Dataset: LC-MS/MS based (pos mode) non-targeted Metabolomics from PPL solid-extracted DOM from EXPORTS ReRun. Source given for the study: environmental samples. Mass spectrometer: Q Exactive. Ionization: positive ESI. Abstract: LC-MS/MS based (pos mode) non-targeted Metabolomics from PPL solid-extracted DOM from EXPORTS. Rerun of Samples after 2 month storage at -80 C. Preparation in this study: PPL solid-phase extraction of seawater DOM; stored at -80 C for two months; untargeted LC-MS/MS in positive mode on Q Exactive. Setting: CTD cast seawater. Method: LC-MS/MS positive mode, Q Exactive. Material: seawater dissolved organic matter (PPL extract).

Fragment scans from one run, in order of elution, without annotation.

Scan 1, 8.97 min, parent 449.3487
<pre>
1) 57.0705 = 14
2) 74.0971 = 100
3) 293.1860 = 5
4) 302.1857 = 6
5) 376.2594 = 88
</pre>

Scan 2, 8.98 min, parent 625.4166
<pre>
1) 74.0970 = 100
2) 92.0748 = 3
3) 147.1853 = 11
4) 183.1618 = 20
5) 185.1591 = 27
6) 185.9923 = 3
7) 342.1539 = 4
8) 413.3933 = 4
</pre>

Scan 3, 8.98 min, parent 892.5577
<pre>
1) 67.9329 = 4
2) 74.0970 = 88
3) 147.1857 = 13
4) 183.1622 = 100
5) 185.1592 = 13
6) 249.7413 = 6
7) 292.2274 = 6
8) 364.9891 = 6
9) 401.2936 = 26
10) 403.2908 = 17
</pre>

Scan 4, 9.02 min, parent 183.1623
<pre>
1) 56.9429 = 4
2) 57.0706 = 10
3) 72.9379 = 14
4) 74.0970 = 100
5) 90.9483 = 5
6) 113.9640 = 28
7) 131.9741 = 16
8) 155.9750 = 7
9) 159.9694 = 11
10) 177.9568 = 5
</pre>

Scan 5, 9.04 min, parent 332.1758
<pre>
1) 58.0658 = 35
2) 74.0971 = 7
3) 86.0607 = 100
4) 180.0803 = 25
5) 265.1335 = 56
6) 332.1761 = 23
</pre>

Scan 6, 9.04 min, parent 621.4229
<pre>
1) 74.0970 = 100
2) 147.1857 = 11
3) 183.1623 = 53
4) 185.1597 = 12
</pre>

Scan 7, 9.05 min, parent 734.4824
<pre>
1) 74.0971 = 100
2) 75.1002 = 3
3) 147.1855 = 14
4) 183.1624 = 51
5) 185.1594 = 47
6) 303.3262 = 6
</pre>

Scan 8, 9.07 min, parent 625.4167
<pre>
1) 74.0970 = 100
2) 147.1850 = 10
3) 183.1622 = 24
4) 185.1593 = 39
5) 216.9512 = 22
6) 216.9780 = 13
7) 303.3257 = 8
8) 321.9776 = 4
9) 512.0611 = 5
</pre>

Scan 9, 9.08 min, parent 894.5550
<pre>
1) 74.0970 = 100
2) 147.1856 = 17
3) 183.1625 = 90
4) 185.1592 = 37
5) 292.2288 = 9
6) 294.2264 = 6
7) 303.3299 = 6
8) 401.2921 = 15
9) 403.2906 = 20
10) 405.2871 = 5
</pre>

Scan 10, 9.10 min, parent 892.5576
<pre>
1) 74.0970 = 68
2) 107.0774 = 5
3) 147.1852 = 13
4) 183.1623 = 100
5) 185.1586 = 13
6) 205.2067 = 5
7) 292.2250 = 6
8) 401.2929 = 26
9) 403.2917 = 9
10) 665.2159 = 5
</pre>

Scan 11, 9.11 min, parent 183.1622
<pre>
1) 57.0706 = 10
2) 72.9377 = 11
3) 74.0970 = 69
4) 90.9479 = 4
5) 105.0338 = 100
6) 113.9639 = 21
7) 131.9745 = 10
8) 141.9584 = 4
9) 155.9739 = 5
10) 159.9689 = 7
</pre>

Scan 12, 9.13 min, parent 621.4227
<pre>
1) 74.0970 = 100
2) 147.1855 = 9
3) 183.1623 = 45
4) 185.1593 = 11
</pre>

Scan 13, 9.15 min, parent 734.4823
<pre>
1) 74.0970 = 100
2) 147.1852 = 11
3) 183.1622 = 50
4) 184.1659 = 3
5) 185.1594 = 47
6) 223.7838 = 4
7) 292.2284 = 3
8) 294.2270 = 4
</pre>

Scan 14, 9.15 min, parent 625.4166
<pre>
1) 66.9453 = 4
2) 74.0971 = 100
3) 75.1006 = 4
4) 101.1234 = 4
5) 147.1867 = 8
6) 183.1628 = 21
7) 185.1593 = 30
8) 195.2037 = 4
9) 303.3326 = 6
</pre>

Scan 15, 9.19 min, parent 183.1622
<pre>
1) 56.9430 = 6
2) 57.0707 = 11
3) 72.9378 = 15
4) 74.0971 = 100
5) 105.0338 = 23
6) 113.9640 = 38
7) 131.9743 = 17
8) 141.9588 = 7
9) 155.9743 = 5
10) 159.9691 = 11
</pre>

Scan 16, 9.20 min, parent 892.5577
<pre>
1) 74.0971 = 74
2) 147.1852 = 14
3) 183.1622 = 100
4) 185.1594 = 14
5) 292.2265 = 9
6) 401.2932 = 27
7) 403.2893 = 12
</pre>

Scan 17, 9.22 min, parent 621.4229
<pre>
1) 74.0970 = 100
2) 147.1856 = 10
3) 183.1622 = 50
4) 185.1591 = 11
</pre>

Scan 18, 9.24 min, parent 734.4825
<pre>
1) 74.0970 = 100
2) 75.1002 = 4
3) 147.1855 = 13
4) 183.1623 = 54
5) 184.1660 = 4
6) 185.1593 = 49
7) 294.2261 = 4
8) 303.3239 = 3
</pre>

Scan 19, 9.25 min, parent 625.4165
<pre>
1) 57.0705 = 4
2) 74.0971 = 100
3) 75.1001 = 4
4) 100.0580 = 4
5) 147.1858 = 9
6) 183.1622 = 27
7) 185.1593 = 34
8) 219.1463 = 15
9) 303.3256 = 5
10) 337.2181 = 4
</pre>

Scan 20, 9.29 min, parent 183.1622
<pre>
1) 57.0706 = 14
2) 72.9376 = 13
3) 74.0970 = 100
4) 105.0338 = 15
5) 113.9639 = 40
6) 131.9745 = 18
7) 137.0017 = 6
8) 141.9586 = 6
9) 155.9743 = 9
10) 159.9694 = 15
</pre>

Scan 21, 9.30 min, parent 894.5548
<pre>
1) 74.0970 = 81
2) 147.1855 = 26
3) 181.1936 = 6
4) 183.1624 = 100
5) 185.1596 = 36
6) 224.1858 = 11
7) 242.7404 = 5
8) 292.2253 = 6
9) 401.2911 = 18
10) 403.2885 = 24
</pre>

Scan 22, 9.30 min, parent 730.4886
<pre>
1) 74.0970 = 100
2) 147.1856 = 15
3) 183.1623 = 95
4) 185.1593 = 17
5) 220.1023 = 5
6) 292.2283 = 6
7) 294.2240 = 3
</pre>

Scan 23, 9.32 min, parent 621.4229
<pre>
1) 74.0971 = 100
2) 147.1854 = 11
3) 183.1624 = 51
4) 185.1590 = 12
</pre>

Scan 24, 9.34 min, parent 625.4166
<pre>
1) 74.0970 = 100
2) 147.1855 = 9
3) 148.1191 = 5
4) 183.1620 = 31
5) 185.1588 = 35
6) 256.0298 = 5
7) 303.3430 = 8
</pre>

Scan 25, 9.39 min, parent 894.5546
<pre>
1) 74.0971 = 73
2) 147.1853 = 15
3) 183.1623 = 100
4) 185.1586 = 31
5) 223.0231 = 7
6) 223.0443 = 9
7) 294.2257 = 8
8) 401.2929 = 18
9) 403.2883 = 19
10) 854.3752 = 6
</pre>

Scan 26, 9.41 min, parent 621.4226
<pre>
1) 74.0970 = 100
2) 147.1857 = 11
3) 183.1623 = 50
4) 185.1594 = 13
</pre>

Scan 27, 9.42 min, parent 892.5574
<pre>
1) 74.0970 = 59
2) 111.9200 = 6
3) 147.1857 = 15
4) 177.8745 = 6
5) 183.1624 = 100
6) 185.1598 = 13
7) 292.2296 = 12
8) 401.2939 = 25
9) 403.2896 = 20
10) 462.3040 = 6
</pre>

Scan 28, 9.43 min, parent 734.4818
<pre>
1) 74.0970 = 100
2) 147.1854 = 12
3) 183.1621 = 53
4) 185.1593 = 48
5) 294.2239 = 4
</pre>

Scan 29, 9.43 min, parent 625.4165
<pre>
1) 74.0970 = 100
2) 147.1852 = 7
3) 183.1626 = 24
4) 184.1656 = 5
5) 185.1590 = 30
6) 203.8163 = 5
7) 219.1494 = 20
8) 219.1751 = 7
9) 303.3196 = 5
10) 601.8671 = 5
</pre>

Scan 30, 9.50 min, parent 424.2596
<pre>
1) 57.0706 = 13
2) 74.0970 = 100
3) 177.9684 = 3
4) 216.9687 = 20
5) 216.9951 = 9
6) 303.3335 = 6
7) 338.3499 = 3
</pre>

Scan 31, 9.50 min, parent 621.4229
<pre>
1) 74.0971 = 100
2) 147.1857 = 12
3) 183.1624 = 57
4) 185.1595 = 16
</pre>

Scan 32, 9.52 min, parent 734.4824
<pre>
1) 74.0971 = 100
2) 134.9943 = 3
3) 147.1856 = 11
4) 183.1624 = 51
5) 184.1650 = 4
6) 185.1593 = 46
7) 220.8186 = 8
8) 294.2246 = 4
</pre>

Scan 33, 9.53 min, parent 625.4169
<pre>
1) 74.0970 = 100
2) 138.9907 = 4
3) 147.1861 = 10
4) 183.1628 = 23
5) 185.1595 = 38
6) 224.7461 = 7
7) 343.1566 = 4
8) 570.5582 = 4
</pre>

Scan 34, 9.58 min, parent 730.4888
<pre>
1) 74.0970 = 100
2) 147.1856 = 12
3) 183.1622 = 87
4) 185.1591 = 16
5) 219.1404 = 4
6) 292.2287 = 5
</pre>

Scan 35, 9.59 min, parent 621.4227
<pre>
1) 74.0970 = 100
2) 147.1852 = 9
3) 183.1623 = 51
4) 185.1594 = 13
</pre>

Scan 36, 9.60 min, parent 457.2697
<pre>
1) 57.0706 = 12
2) 74.0970 = 100
3) 181.0648 = 32
</pre>

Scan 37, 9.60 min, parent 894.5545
<pre>
1) 74.0970 = 75
2) 83.0904 = 5
3) 147.1854 = 13
4) 183.1622 = 100
5) 185.1593 = 31
6) 257.0655 = 6
7) 292.2279 = 7
8) 401.2946 = 15
9) 403.2916 = 21
10) 607.2973 = 5
</pre>

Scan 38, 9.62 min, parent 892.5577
<pre>
1) 74.0970 = 79
2) 147.1857 = 16
3) 175.9958 = 6
4) 183.1624 = 100
5) 185.1584 = 8
6) 219.9507 = 18
7) 219.9775 = 9
8) 292.2278 = 11
9) 401.2954 = 28
10) 403.2919 = 17
</pre>

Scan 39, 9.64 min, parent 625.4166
<pre>
1) 52.0096 = 5
2) 74.0970 = 100
3) 138.8218 = 6
4) 147.1847 = 10
5) 183.1628 = 31
6) 185.1590 = 36
7) 188.8203 = 6
8) 308.1495 = 6
9) 544.9173 = 6
</pre>

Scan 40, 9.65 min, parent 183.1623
<pre>
1) 56.9428 = 9
2) 57.0705 = 10
3) 72.9377 = 20
4) 74.0971 = 100
5) 113.9640 = 51
6) 118.9920 = 9
7) 131.9745 = 27
8) 137.0015 = 12
9) 141.9588 = 10
10) 159.9692 = 22
</pre>

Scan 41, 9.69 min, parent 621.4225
<pre>
1) 74.0970 = 100
2) 147.1860 = 9
3) 183.1623 = 48
4) 185.1596 = 14
</pre>

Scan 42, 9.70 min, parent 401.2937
<pre>
1) 57.0705 = 5
2) 74.0970 = 100
3) 80.9485 = 8
4) 135.0806 = 4
5) 147.1856 = 4
6) 183.1629 = 10
7) 343.1315 = 18
</pre>

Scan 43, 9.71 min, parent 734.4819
<pre>
1) 74.0970 = 100
2) 75.1005 = 3
3) 136.9390 = 3
4) 147.1862 = 13
5) 183.1624 = 54
6) 185.1593 = 54
7) 294.2255 = 3
</pre>

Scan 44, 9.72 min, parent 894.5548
<pre>
1) 74.0971 = 82
2) 146.1234 = 6
3) 147.1854 = 19
4) 183.1624 = 100
5) 185.1593 = 35
6) 218.1732 = 21
7) 218.1987 = 18
8) 303.3312 = 9
9) 401.2921 = 18
10) 403.2897 = 24
</pre>

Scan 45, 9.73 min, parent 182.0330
<pre>
1) 58.9539 = 11
2) 96.9720 = 4
3) 99.9803 = 23
4) 117.9907 = 86
5) 136.0011 = 100
6) 141.0065 = 11
7) 159.0174 = 20
</pre>

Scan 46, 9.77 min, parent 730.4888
<pre>
1) 74.0970 = 100
2) 147.1856 = 11
3) 183.1623 = 87
4) 185.1592 = 18
5) 292.2277 = 5
</pre>

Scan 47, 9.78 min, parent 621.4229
<pre>
1) 74.0970 = 100
2) 147.1857 = 9
3) 183.1624 = 60
4) 185.1594 = 14
5) 218.8303 = 9
</pre>

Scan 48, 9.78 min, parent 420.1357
<pre>
1) 57.0705 = 14
2) 74.0970 = 100
3) 101.0613 = 6
4) 296.1550 = 6
</pre>

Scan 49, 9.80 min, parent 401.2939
<pre>
1) 57.0705 = 3
2) 74.0970 = 100
3) 80.9483 = 5
4) 147.1852 = 4
5) 183.1621 = 10
6) 343.1317 = 19
</pre>

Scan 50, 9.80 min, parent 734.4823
<pre>
1) 74.0971 = 100
2) 75.1003 = 4
3) 147.1854 = 15
4) 183.1625 = 50
5) 184.1664 = 4
6) 185.1593 = 50
</pre>

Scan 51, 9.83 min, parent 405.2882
<pre>
1) 57.0706 = 4
2) 65.8918 = 4
3) 74.0970 = 100
4) 155.0845 = 5
5) 185.1584 = 7
6) 218.8698 = 23
7) 303.3238 = 6
8) 346.1806 = 4
9) 377.1651 = 13
</pre>

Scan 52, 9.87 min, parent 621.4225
<pre>
1) 74.0970 = 100
2) 147.1856 = 10
3) 183.1622 = 54
4) 185.1593 = 12
5) 621.4183 = 13
</pre>

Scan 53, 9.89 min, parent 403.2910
<pre>
1) 74.0971 = 100
2) 147.1853 = 4
3) 183.1623 = 6
4) 219.9252 = 8
5) 343.1289 = 4
6) 375.1669 = 17
7) 398.1836 = 3
8) 403.2942 = 38
</pre>

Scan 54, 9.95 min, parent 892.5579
<pre>
1) 74.0971 = 66
2) 147.1856 = 19
3) 183.1622 = 100
4) 185.1592 = 16
5) 229.8831 = 4
6) 292.2281 = 7
7) 401.2938 = 22
8) 403.2913 = 14
9) 563.6273 = 6
</pre>

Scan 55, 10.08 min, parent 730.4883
<pre>
1) 74.0970 = 100
2) 147.1857 = 13
3) 183.1623 = 89
4) 185.1593 = 18
5) 216.9932 = 9
6) 292.2294 = 5
7) 401.2943 = 3
</pre>

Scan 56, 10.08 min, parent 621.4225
<pre>
1) 74.0970 = 100
2) 147.1860 = 10
3) 183.1622 = 56
4) 185.1595 = 14
</pre>

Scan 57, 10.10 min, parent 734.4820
<pre>
1) 57.0706 = 3
2) 74.0970 = 100
3) 147.1855 = 11
4) 183.1624 = 51
5) 185.1595 = 51
6) 294.2249 = 3
7) 370.2373 = 3
</pre>

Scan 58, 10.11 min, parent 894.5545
<pre>
1) 74.0970 = 79
2) 147.1858 = 21
3) 149.9204 = 5
4) 183.1625 = 100
5) 185.1591 = 24
6) 221.8723 = 13
7) 292.2238 = 6
8) 401.2944 = 12
9) 403.2922 = 25
10) 544.5601 = 7
</pre>

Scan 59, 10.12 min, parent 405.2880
<pre>
1) 74.0970 = 100
2) 88.0035 = 4
3) 303.3300 = 4
</pre>

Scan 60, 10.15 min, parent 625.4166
<pre>
1) 74.0970 = 100
2) 75.1003 = 5
3) 83.9542 = 5
4) 118.9493 = 5
5) 147.1847 = 5
6) 183.1621 = 23
7) 185.1597 = 38
8) 221.7515 = 6
9) 486.3375 = 5
10) 554.4945 = 5
</pre>
